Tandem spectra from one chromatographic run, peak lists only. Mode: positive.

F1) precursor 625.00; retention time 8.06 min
95.086 72
149.024 84
207.066 148
265.108 82
268.264 72
314.285 93
337.235 976
338.238 203
353.201 303
369.173 78
371.174 73
411.200 999
412.203 203
563.376 72

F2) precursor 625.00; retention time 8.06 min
95.086 76
149.024 90
207.066 175
265.108 89
268.264 284
314.285 110
316.300 73
337.235 999
338.238 209
353.200 292
411.199 752
412.203 148
559.288 73
563.377 69

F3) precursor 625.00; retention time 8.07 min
149.024 118
207.066 228
254.191 104
265.108 114
268.216 146
268.264 872
269.267 153
314.285 162
316.300 114
337.235 905
338.239 177
353.201 215
411.200 999
412.203 194

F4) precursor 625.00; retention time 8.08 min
149.024 96
177.128 84
205.123 87
207.066 176
254.191 90
265.108 84
268.218 129
268.264 999
269.267 185
314.285 132
337.235 335
411.199 995
412.203 214
451.321 103

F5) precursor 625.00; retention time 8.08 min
149.024 72
177.128 108
205.123 97
207.066 144
254.191 80
265.108 62
268.221 99
268.264 832
269.268 151
314.285 98
337.235 99
411.200 999
412.203 207
451.321 82

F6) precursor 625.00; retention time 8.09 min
149.024 69
177.128 107
205.123 108
207.066 138
254.191 70
265.108 61
268.221 78
268.264 665
269.267 117
314.285 82
411.200 999
412.203 209
413.124 60
451.321 55

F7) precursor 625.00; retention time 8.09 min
149.024 83
177.128 105
205.123 104
207.066 152
254.191 57
265.108 63
265.144 59
268.220 74
268.264 417
269.267 81
314.284 77
411.199 999
412.203 204
413.123 70

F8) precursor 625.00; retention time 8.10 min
149.024 95
177.128 93
205.123 94
207.066 185
254.191 53
265.108 78
265.145 53
268.221 75
268.264 254
269.268 45
314.285 89
411.200 999
412.203 202
413.125 95

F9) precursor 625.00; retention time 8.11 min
149.024 131
177.127 75
205.123 75
207.066 252
265.108 113
268.217 95
268.263 146
302.285 59
314.285 119
411.199 999
412.203 191
413.123 132
471.166 64
559.289 62

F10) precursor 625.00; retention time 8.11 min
149.024 230
207.066 442
265.108 216
268.215 128
268.264 93
300.269 95
302.286 91
314.285 180
409.184 115
411.200 999
412.203 203
413.124 226
471.167 115
559.288 99

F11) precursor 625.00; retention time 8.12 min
149.024 360
207.066 671
265.108 401
268.208 150
300.269 138
302.284 137
314.285 266
409.185 186
411.199 999
412.203 186
413.124 333
471.166 172
559.290 172
561.361 130

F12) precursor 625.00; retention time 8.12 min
149.024 553
207.066 999
265.108 721
268.208 204
300.270 189
302.284 206
314.285 362
366.169 197
409.184 289
411.200 873
413.123 479
471.167 279
559.288 210
561.360 213

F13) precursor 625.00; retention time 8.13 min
149.024 542
207.066 999
265.108 774
300.269 197
302.285 209
314.284 363
366.168 196
409.184 302
411.199 653
413.124 425
471.167 290
559.289 195
561.361 210
609.161 192

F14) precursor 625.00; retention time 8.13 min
149.024 565
207.066 999
265.108 858
268.207 186
300.269 201
302.285 214
314.285 396
401.173 250
409.184 304
411.200 870
413.125 455
471.167 278
561.361 238
609.160 213

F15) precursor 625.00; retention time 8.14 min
149.024 319
207.066 600
265.108 522
302.285 145
314.285 223
337.234 267
353.201 203
401.173 241
409.184 197
411.199 999
412.203 196
413.123 242
471.167 154
609.159 144

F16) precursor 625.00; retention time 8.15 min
149.024 198
207.066 383
265.108 332
302.285 101
314.285 151
337.234 351
353.200 284
401.173 155
409.184 140
411.200 999
412.204 207
413.124 162
471.167 95
609.159 97

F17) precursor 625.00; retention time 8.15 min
95.086 103
149.024 179
207.066 308
255.232 96
265.108 275
314.284 129
337.234 431
353.201 370
401.173 99
409.184 126
411.199 999
412.203 190
413.124 131
609.159 97

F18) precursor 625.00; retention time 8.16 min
95.086 114
149.024 170
207.066 321
255.232 98
265.108 273
314.285 130
337.234 496
338.239 100
353.201 411
409.184 121
411.199 999
412.203 188
413.124 124
609.159 115

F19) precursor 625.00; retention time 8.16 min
81.070 90
95.086 116
149.024 184
207.066 332
265.108 292
314.285 163
337.234 476
353.201 406
409.185 114
411.199 999
412.204 193
413.123 133
471.167 89
609.158 140

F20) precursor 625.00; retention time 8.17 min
95.086 107
149.024 219
207.066 383
265.108 330
302.285 104
314.285 191
337.235 395
353.201 323
409.184 116
411.200 999
412.203 203
413.124 167
552.247 91
609.159 180

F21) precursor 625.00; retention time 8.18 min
149.024 248
207.066 436
265.108 368
302.285 121
314.285 235
337.235 254
353.201 199
411.200 999
412.203 206
413.124 166
455.194 169
471.167 109
552.246 165
609.160 205

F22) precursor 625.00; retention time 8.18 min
149.024 237
207.066 458
265.109 408
268.206 125
302.286 142
314.286 251
337.234 144
411.200 999
412.204 198
413.125 145
455.195 427
471.167 121
552.248 214
609.160 184

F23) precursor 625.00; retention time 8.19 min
149.024 367
207.066 623
265.108 537
302.285 202
314.284 308
401.173 267
411.199 999
412.203 206
413.123 209
437.183 182
455.193 764
456.196 190
552.247 375
609.160 243

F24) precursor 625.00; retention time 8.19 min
149.024 428
207.066 695
265.108 634
274.119 198
302.285 223
314.285 374
401.173 663
409.184 208
411.199 999
413.124 232
455.193 906
456.196 229
552.246 403
609.159 290

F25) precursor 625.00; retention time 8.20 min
149.024 407
207.066 663
265.108 577
269.129 207
302.286 201
314.285 344
401.173 999
402.176 242
411.200 882
413.124 231
455.194 599
552.247 280
559.288 237
609.159 278

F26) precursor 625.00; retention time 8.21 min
149.024 340
207.066 535
265.107 421
269.129 253
302.285 173
314.285 306
351.207 200
401.173 999
402.176 249
411.199 749
413.123 215
455.193 270
559.287 228
609.159 264

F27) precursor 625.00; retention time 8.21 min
149.024 360
207.066 550
256.207 185
265.108 379
269.128 236
302.285 184
314.284 306
351.208 203
401.173 999
402.176 232
411.199 814
413.122 228
559.287 325
609.158 311

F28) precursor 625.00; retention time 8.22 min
149.024 395
207.066 611
256.206 212
265.108 432
269.129 207
302.285 211
314.285 399
401.173 957
402.176 224
411.199 999
412.203 206
413.124 276
559.288 381
609.159 389

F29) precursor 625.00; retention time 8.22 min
91.054 248
149.024 327
207.066 547
265.108 407
302.285 203
304.301 301
314.285 336
328.301 178
401.173 605
411.199 999
412.202 201
413.124 260
559.288 254
609.159 377

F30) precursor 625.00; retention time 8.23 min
91.055 382
149.024 298
207.066 484
212.238 321
265.108 349
304.300 585
314.285 302
328.300 184
339.178 306
401.173 461
411.199 999
412.203 210
413.124 229
609.159 400

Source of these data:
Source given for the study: cover crops
Study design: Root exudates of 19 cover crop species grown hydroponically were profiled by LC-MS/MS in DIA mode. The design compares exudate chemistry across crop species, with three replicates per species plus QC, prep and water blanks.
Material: root exudate
Method: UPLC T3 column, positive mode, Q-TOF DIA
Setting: hydroponic
Project: CoverCrop RootExudates LCMS/MS DIA
Repository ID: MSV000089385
